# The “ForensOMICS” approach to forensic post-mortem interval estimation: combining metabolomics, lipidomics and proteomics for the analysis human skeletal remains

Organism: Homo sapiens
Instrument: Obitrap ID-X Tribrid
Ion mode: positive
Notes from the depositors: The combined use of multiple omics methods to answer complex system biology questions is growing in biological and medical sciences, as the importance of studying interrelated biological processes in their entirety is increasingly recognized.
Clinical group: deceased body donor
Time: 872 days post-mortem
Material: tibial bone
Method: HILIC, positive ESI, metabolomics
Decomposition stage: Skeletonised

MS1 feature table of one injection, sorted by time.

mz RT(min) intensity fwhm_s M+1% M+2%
578.077 7.39 8.8e4 3 - -
592.418 7.39 8.3e4 18 - -
607.428 7.39 7.9e4 2 - -
491.874 7.39 7.8e4 2 - -
721.505 7.39 7.2e4 13 71 -
536.402 7.39 7.0e4 3 - -
115.086 7.39 6.8e4 3 - -
687.638 7.39 6.6e4 31 - -
817.642 7.39 6.5e4 2 - -
901.622 7.39 6.4e4 3 - -
553.723 7.39 6.4e4 3 - -
430.264 7.39 6.1e4 2 - -
640.400 7.39 5.9e4 5 - -
636.444 7.39 5.6e4 3 - -
680.928 7.39 4.4e4 6 - -
443.224 7.39 4.3e4 4 - -
303.883 7.43 5.2e5 40 - -
118.086 7.43 2.3e5 22 - -
563.401 7.43 1.1e5 3 - -
523.334 7.43 9.8e4 3 - -
638.698 7.43 8.3e4 28 - -
697.437 7.43 7.5e4 5 - -
479.308 7.43 7.3e4 3 - -
301.887 7.43 6.8e4 20 - -
843.581 7.43 6.2e4 2 - -
136.086 7.43 5.5e4 5 - -
476.213 7.43 5.4e4 3 - -
666.420 7.43 4.9e4 3 - -
126.054 7.44 3.6e5 24 - -
129.102 7.44 1.9e5 5 - -
741.464 7.44 6.1e4 6 - -
661.304 7.44 6.0e4 5 - -
158.117 7.44 5.7e4 6 - -
464.633 7.44 4.8e4 3 - -
100.112 7.44 4.4e4 4 - -
124.058 7.46 1.2e5 3 - -
173.462 7.48 1.9e5 2 - -
236.938 7.48 5.5e4 6 - -
180.101 7.48 4.9e4 3 - -
199.107 7.49 4.2e5 4 7 -
